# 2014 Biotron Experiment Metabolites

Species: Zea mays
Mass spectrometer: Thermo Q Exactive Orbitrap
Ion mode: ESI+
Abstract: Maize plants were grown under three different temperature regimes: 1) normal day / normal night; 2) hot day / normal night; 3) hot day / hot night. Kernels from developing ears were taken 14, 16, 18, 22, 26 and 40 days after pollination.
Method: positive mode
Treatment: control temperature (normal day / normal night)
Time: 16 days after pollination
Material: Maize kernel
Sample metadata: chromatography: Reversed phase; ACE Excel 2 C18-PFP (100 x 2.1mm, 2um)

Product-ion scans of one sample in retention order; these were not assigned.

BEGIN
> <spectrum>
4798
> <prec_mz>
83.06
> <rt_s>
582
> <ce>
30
mz=60.2175; intensity=0.42
mz=65.3002; intensity=0.56
mz=83.0610; intensity=1.00
END

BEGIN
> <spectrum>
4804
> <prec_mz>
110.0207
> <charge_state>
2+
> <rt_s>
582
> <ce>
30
mz=72.9378; intensity=0.03
mz=76.5160; intensity=0.04
mz=77.9991; intensity=0.03
mz=85.5211; intensity=0.07
mz=86.0070; intensity=0.03
mz=86.5062; intensity=0.03
mz=87.0047; intensity=1.00
mz=87.5063; intensity=0.04
mz=88.0239; intensity=0.03
mz=96.0101; intensity=0.29
mz=96.5112; intensity=0.02
mz=97.0101; intensity=0.03
mz=98.5127; intensity=0.07
mz=113.9642; intensity=0.24
mz=131.9745; intensity=0.17
END

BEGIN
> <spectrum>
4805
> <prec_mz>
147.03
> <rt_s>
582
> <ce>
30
mz=64.9281; intensity=0.04
mz=72.0816; intensity=0.16
mz=97.0083; intensity=0.05
mz=112.1125; intensity=0.03
mz=122.0196; intensity=0.06
mz=123.9647; intensity=0.25
mz=124.0152; intensity=1.00
mz=129.1391; intensity=0.02
mz=142.0259; intensity=0.35
mz=147.0310; intensity=0.08
END

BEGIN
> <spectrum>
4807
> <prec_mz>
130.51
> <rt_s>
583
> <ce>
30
mz=56.9657; intensity=0.04
mz=60.0452; intensity=0.03
mz=77.9995; intensity=0.04
mz=79.0185; intensity=0.03
mz=86.0070; intensity=0.03
mz=87.0048; intensity=1.00
mz=88.0048; intensity=0.19
mz=88.0239; intensity=0.23
mz=96.0101; intensity=0.21
mz=97.0101; intensity=0.25
mz=97.0291; intensity=0.13
mz=106.0153; intensity=0.04
mz=113.9642; intensity=0.11
mz=115.9646; intensity=0.03
END

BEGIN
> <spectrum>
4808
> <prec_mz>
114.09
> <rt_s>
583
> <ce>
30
mz=62.0246; intensity=0.04
mz=71.0298; intensity=1.00
mz=80.0350; intensity=0.47
mz=83.0387; intensity=0.02
mz=91.0018; intensity=0.03
mz=96.0816; intensity=0.03
mz=114.0918; intensity=0.19
END

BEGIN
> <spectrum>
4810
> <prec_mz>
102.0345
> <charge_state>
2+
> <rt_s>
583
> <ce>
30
mz=56.9657; intensity=1.00
mz=58.5055; intensity=0.04
mz=59.0613; intensity=0.27
mz=60.0452; intensity=0.90
mz=61.0404; intensity=0.13
mz=61.0487; intensity=0.03
mz=67.5106; intensity=0.39
mz=70.0131; intensity=0.03
mz=76.5159; intensity=0.33
mz=79.0185; intensity=0.29
mz=85.5211; intensity=0.04
mz=88.0239; intensity=0.58
mz=97.0291; intensity=0.04
END

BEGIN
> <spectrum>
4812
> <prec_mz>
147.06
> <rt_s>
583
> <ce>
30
mz=64.9281; intensity=0.03
mz=72.0816; intensity=0.14
mz=97.0082; intensity=0.04
mz=112.1126; intensity=0.04
mz=122.0196; intensity=0.05
mz=123.9647; intensity=0.24
mz=124.0151; intensity=1.00
mz=125.0186; intensity=0.02
mz=129.1391; intensity=0.02
mz=142.0258; intensity=0.32
END

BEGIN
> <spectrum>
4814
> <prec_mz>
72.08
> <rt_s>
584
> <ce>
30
mz=55.0551; intensity=0.68
mz=56.0504; intensity=0.03
mz=57.0581; intensity=0.24
mz=72.0816; intensity=1.00
END

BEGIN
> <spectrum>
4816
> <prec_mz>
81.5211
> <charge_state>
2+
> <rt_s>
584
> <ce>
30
mz=53.5711; intensity=0.87
mz=56.4770; intensity=0.87
mz=56.9660; intensity=1.00
mz=57.9851; intensity=0.77
mz=107.6552; intensity=0.73
mz=137.7964; intensity=0.71
END

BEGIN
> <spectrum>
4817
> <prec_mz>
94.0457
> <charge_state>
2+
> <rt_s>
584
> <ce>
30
mz=50.5167; intensity=0.03
mz=59.5221; intensity=0.14
mz=60.0227; intensity=0.03
mz=62.0246; intensity=0.04
mz=68.5273; intensity=0.11
mz=71.0300; intensity=1.00
mz=71.5306; intensity=0.16
mz=72.0289; intensity=0.08
mz=80.0352; intensity=0.50
mz=80.5358; intensity=0.08
mz=81.0338; intensity=0.04
mz=82.5380; intensity=0.09
mz=91.5432; intensity=0.03
mz=100.0251; intensity=0.04
mz=118.0357; intensity=0.03
END

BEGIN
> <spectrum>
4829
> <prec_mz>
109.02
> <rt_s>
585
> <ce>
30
mz=77.9995; intensity=0.02
mz=86.0071; intensity=0.08
mz=87.0048; intensity=1.00
mz=96.0101; intensity=0.24
END

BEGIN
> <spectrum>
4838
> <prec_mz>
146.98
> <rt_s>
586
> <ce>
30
mz=56.9655; intensity=0.02
mz=64.9281; intensity=0.04
mz=72.0817; intensity=0.16
mz=97.0085; intensity=0.05
mz=112.1123; intensity=0.03
mz=122.0198; intensity=0.05
mz=123.9649; intensity=0.23
mz=124.0153; intensity=1.00
mz=125.0193; intensity=0.02
mz=129.1388; intensity=0.02
mz=142.0260; intensity=0.31
END

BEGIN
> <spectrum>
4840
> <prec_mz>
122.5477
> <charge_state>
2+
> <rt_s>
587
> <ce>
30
mz=56.9659; intensity=0.37
mz=58.5057; intensity=0.05
mz=67.5108; intensity=0.16
mz=70.0135; intensity=0.06
mz=76.5162; intensity=0.15
mz=79.0188; intensity=0.65
mz=79.5208; intensity=0.03
mz=88.0242; intensity=1.00
mz=88.5261; intensity=0.04
mz=90.5266; intensity=0.04
mz=97.0294; intensity=0.11
mz=99.5319; intensity=0.05
END

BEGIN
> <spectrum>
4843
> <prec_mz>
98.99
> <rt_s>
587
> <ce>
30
mz=56.9658; intensity=0.06
mz=57.0459; intensity=1.00
mz=72.0452; intensity=0.03
mz=83.0132; intensity=0.03
mz=83.0871; intensity=0.04
mz=92.1034; intensity=0.03
END

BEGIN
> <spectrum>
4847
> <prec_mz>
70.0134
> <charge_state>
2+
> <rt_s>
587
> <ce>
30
mz=65.3677; intensity=0.79
mz=71.9543; intensity=0.93
mz=92.1050; intensity=1.00
mz=121.5800; intensity=0.88
mz=123.1817; intensity=0.96
END

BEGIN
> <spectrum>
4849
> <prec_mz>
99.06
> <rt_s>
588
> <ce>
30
mz=56.9657; intensity=0.06
mz=57.0456; intensity=1.00
mz=57.9780; intensity=0.02
mz=58.0246; intensity=0.02
mz=81.0706; intensity=0.04
mz=83.0138; intensity=0.03
mz=87.0044; intensity=0.03
END

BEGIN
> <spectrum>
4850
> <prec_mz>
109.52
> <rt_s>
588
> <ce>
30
mz=72.9375; intensity=0.02
mz=77.9990; intensity=0.04
mz=86.0069; intensity=0.04
mz=87.0047; intensity=1.00
mz=96.0100; intensity=0.28
END

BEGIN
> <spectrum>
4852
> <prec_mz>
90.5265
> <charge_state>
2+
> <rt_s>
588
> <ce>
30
mz=51.6879; intensity=0.24
mz=54.5627; intensity=0.24
mz=56.9658; intensity=1.00
mz=85.0666; intensity=0.22
mz=96.0002; intensity=0.23
mz=116.0577; intensity=0.30
mz=126.6672; intensity=0.30
mz=144.6816; intensity=0.23
END

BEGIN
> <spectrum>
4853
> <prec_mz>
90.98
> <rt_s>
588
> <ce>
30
mz=55.1060; intensity=0.18
mz=56.9659; intensity=1.00
mz=63.0372; intensity=0.16
mz=71.3994; intensity=0.16
mz=76.5163; intensity=0.38
mz=78.1817; intensity=0.15
END

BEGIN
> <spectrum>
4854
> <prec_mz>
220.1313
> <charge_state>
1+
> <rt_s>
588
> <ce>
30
mz=82.0934; intensity=0.05
mz=86.9226; intensity=0.04
mz=90.9776; intensity=0.71
mz=113.0451; intensity=0.04
mz=172.9530; intensity=0.27
mz=190.9632; intensity=0.46
mz=192.9592; intensity=0.07
mz=212.1988; intensity=0.05
mz=220.1322; intensity=1.00
END

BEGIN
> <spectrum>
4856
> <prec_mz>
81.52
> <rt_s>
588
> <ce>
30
mz=53.0398; intensity=0.79
mz=56.9659; intensity=1.00
mz=63.9667; intensity=0.75
END

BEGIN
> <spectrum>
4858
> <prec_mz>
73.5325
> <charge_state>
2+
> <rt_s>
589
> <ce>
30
mz=51.8840; intensity=0.06
mz=53.3784; intensity=0.05
mz=55.0550; intensity=0.05
mz=56.0506; intensity=1.00
mz=56.0585; intensity=0.43
mz=57.0345; intensity=0.49
mz=57.0709; intensity=0.20
mz=97.1169; intensity=0.05
END

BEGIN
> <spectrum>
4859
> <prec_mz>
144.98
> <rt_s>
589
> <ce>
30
mz=62.9301; intensity=0.06
mz=72.0817; intensity=0.04
mz=81.0152; intensity=0.05
mz=84.9606; intensity=0.04
mz=90.0204; intensity=0.09
mz=97.0084; intensity=0.07
mz=104.0090; intensity=0.02
mz=121.9667; intensity=0.39
mz=122.0198; intensity=1.00
mz=144.9828; intensity=0.03
END

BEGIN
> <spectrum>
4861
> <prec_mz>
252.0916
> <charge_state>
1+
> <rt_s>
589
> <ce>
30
mz=63.0326; intensity=0.14
mz=155.9756; intensity=0.14
mz=205.9283; intensity=0.28
mz=225.1181; intensity=0.15
mz=247.0863; intensity=1.00
END

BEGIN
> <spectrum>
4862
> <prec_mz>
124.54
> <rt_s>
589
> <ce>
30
mz=56.9658; intensity=0.05
mz=58.9618; intensity=0.06
mz=60.9586; intensity=0.39
mz=72.0096; intensity=0.05
mz=79.0187; intensity=0.03
mz=80.0168; intensity=0.07
mz=81.0152; intensity=0.68
mz=83.0610; intensity=0.04
mz=84.0451; intensity=0.05
mz=88.0240; intensity=0.05
mz=89.0218; intensity=0.11
mz=90.0204; intensity=1.00
mz=91.0108; intensity=0.02
mz=96.0451; intensity=0.03
mz=99.0258; intensity=0.10
END

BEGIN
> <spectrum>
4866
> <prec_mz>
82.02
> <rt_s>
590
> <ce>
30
mz=55.0552; intensity=0.64
mz=59.0500; intensity=1.00
mz=73.0656; intensity=0.90
mz=74.0970; intensity=0.93
END

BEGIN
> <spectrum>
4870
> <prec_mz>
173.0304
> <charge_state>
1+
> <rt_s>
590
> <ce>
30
mz=89.9404; intensity=0.02
mz=99.0041; intensity=0.05
mz=107.9510; intensity=0.04
mz=109.1016; intensity=0.03
mz=122.0199; intensity=0.37
mz=125.9616; intensity=0.08
mz=130.9674; intensity=0.04
mz=132.0043; intensity=0.06
mz=148.9776; intensity=0.30
mz=149.9404; intensity=0.03
mz=150.0150; intensity=1.00
mz=151.0179; intensity=0.02
mz=173.0315; intensity=0.04
END

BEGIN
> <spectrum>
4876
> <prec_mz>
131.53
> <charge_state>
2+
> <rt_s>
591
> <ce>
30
mz=56.9658; intensity=0.15
mz=60.0454; intensity=0.12
mz=76.5161; intensity=0.44
mz=85.5213; intensity=0.44
mz=87.0050; intensity=1.00
mz=87.5063; intensity=0.10
mz=88.0051; intensity=0.46
mz=88.0241; intensity=0.71
mz=89.0029; intensity=0.11
mz=96.0103; intensity=0.30
mz=97.0104; intensity=0.87
mz=97.0294; intensity=0.59
mz=98.0081; intensity=0.30
mz=98.5130; intensity=0.21
mz=99.5129; intensity=0.35
mz=99.5317; intensity=0.08
mz=100.5108; intensity=0.10
mz=106.0156; intensity=0.15
mz=108.5181; intensity=0.17
mz=113.9645; intensity=0.14
mz=115.9650; intensity=0.07
mz=133.9754; intensity=0.11
END

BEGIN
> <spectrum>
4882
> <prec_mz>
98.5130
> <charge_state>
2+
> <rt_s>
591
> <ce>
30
mz=56.9659; intensity=0.15
mz=57.0458; intensity=1.00
mz=116.9957; intensity=0.09
END

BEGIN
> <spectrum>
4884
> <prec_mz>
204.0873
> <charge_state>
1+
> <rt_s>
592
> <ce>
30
mz=60.0453; intensity=0.04
mz=84.0452; intensity=0.04
mz=84.9606; intensity=0.03
mz=97.0349; intensity=0.03
mz=116.9666; intensity=0.11
mz=126.0555; intensity=0.15
mz=138.0551; intensity=0.10
mz=139.9826; intensity=1.00
mz=140.9826; intensity=0.12
mz=142.1590; intensity=0.03
mz=144.0668; intensity=0.04
mz=159.1242; intensity=0.03
mz=162.0078; intensity=0.03
mz=163.0005; intensity=0.02
END
